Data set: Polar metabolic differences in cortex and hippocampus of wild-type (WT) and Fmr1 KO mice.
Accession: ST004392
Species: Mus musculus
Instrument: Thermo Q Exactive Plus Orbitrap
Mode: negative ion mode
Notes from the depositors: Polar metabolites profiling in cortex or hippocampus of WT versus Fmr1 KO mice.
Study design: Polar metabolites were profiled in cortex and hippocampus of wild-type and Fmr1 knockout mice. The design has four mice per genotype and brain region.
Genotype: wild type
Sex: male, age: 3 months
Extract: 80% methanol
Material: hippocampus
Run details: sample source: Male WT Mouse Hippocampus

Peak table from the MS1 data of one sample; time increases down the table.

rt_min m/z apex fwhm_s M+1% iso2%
13.43 190.073 6.4e4 9 - -
13.43 177.077 6.4e4 7 - -
13.43 164.046 6.1e4 9 - -
13.43 125.034 5.9e4 9 - -
13.43 158.046 5.8e4 7 - -
13.43 216.089 5.8e4 13 - -
13.43 214.073 5.8e4 7 - -
13.43 184.062 5.6e4 12 - -
13.43 213.089 5.6e4 6 - -
13.43 313.931 5.4e4 112 - -
13.43 152.045 5.4e4 6 - -
13.43 225.089 5.3e4 4 - -
13.43 97.039 5.3e4 7 - -
13.43 150.030 5.0e4 7 - -
13.43 210.078 5.0e4 9 - -
13.43 174.066 5.0e4 17 - -
13.43 212.093 4.8e4 9 - -
13.43 120.019 4.7e4 9 - -
13.43 135.055 4.7e4 9 - -
13.43 188.057 4.7e4 6 - -
13.43 183.067 4.7e4 12 - -
13.43 123.019 4.7e4 10 - -
13.43 205.072 4.6e4 6 - -
13.43 135.030 4.5e4 6 - -
13.43 203.093 4.5e4 6 - -
13.43 228.089 4.5e4 6 - -
13.43 156.056 4.5e4 12 - -
13.43 200.093 4.4e4 16 - -
13.43 196.062 4.4e4 9 - -
13.43 108.055 4.2e4 16 - -
13.43 99.019 4.1e4 9 - -
13.43 138.066 4.0e4 6 - -
13.43 151.050 4.0e4 13 - -
13.43 199.062 3.9e4 9 - -
13.43 89.013 3.9e4 6 - -
13.43 158.071 3.8e4 7 - -
13.43 162.078 3.7e4 6 - -
13.43 200.057 3.7e4 12 - -
13.43 191.093 3.6e4 7 - -
13.43 110.023 3.4e4 107 - -
13.43 169.051 3.2e4 10 - -
13.43 211.073 3.1e4 6 - -
13.43 242.104 3.1e4 7 - -
13.43 165.077 3.1e4 7 - -
13.43 244.084 3.0e4 4 - -
13.43 226.073 3.0e4 5 - -
13.43 127.050 3.0e4 16 - -
13.43 172.051 2.9e4 7 - -
13.45 74.992 1.4e5 9 - -
13.45 139.006 2.9e4 112 - -
13.52 115.075 3.0e5 12 - -
13.52 195.905 3.3e4 45 - -
13.55 78.958 2.7e5 9 - -
13.57 130.086 1.3e5 28 - -
13.65 131.035 1.3e5 7 - -
13.65 138.066 4.1e4 4 - -
13.67 88.039 2.6e5 15 - -
13.67 208.934 8.7e4 104 - -
13.67 312.172 4.7e4 64 - -
13.67 187.119 3.7e4 23 - -
13.74 286.912 4.3e4 76 - -
13.74 210.931 4.2e4 73 - -
13.77 74.992 1.7e5 20 - -
13.79 112.936 8.8e4 7 - -
13.79 235.953 4.6e4 115 - -
13.84 115.075 3.3e5 9 - -
13.84 99.019 3.5e4 19 - -
13.84 196.928 3.1e4 41 - -
13.87 310.902 4.0e4 48 - -
13.89 96.968 3.0e5 16 - -
13.89 188.954 3.0e4 42 - -
13.91 78.958 2.5e5 7 - -
13.91 91.029 1.6e5 12 - -
13.91 162.960 9.8e4 44 - -
13.91 107.024 7.8e4 15 - -
13.91 164.046 3.9e4 13 - -
13.91 192.919 3.0e4 161 - -
13.94 131.035 1.3e5 10 - -
13.94 152.046 3.7e4 19 - -
13.94 113.034 3.6e4 15 - -
13.94 151.050 2.9e4 19 - -
13.99 131.035 2.6e5 4 - -
13.99 145.051 2.6e5 13 - -
13.99 121.040 1.9e5 85 - -
13.99 186.078 1.0e5 13 - -
13.99 119.024 9.5e4 10 - -
13.99 187.062 9.4e4 9 - -
13.99 160.051 9.0e4 15 - -
13.99 133.040 8.4e4 9 - -
13.99 198.078 7.9e4 13 - -
13.99 146.035 7.7e4 7 - -
13.99 116.024 7.0e4 6 - -
13.99 201.077 7.0e4 9 - -
13.99 177.077 6.9e4 13 - -
13.99 184.062 6.9e4 4 - -
13.99 158.046 5.6e4 9 - -
13.99 216.089 5.5e4 12 - -
13.99 210.078 5.3e4 12 - -
13.99 225.089 4.8e4 4 - -
13.99 228.089 4.6e4 3 - -
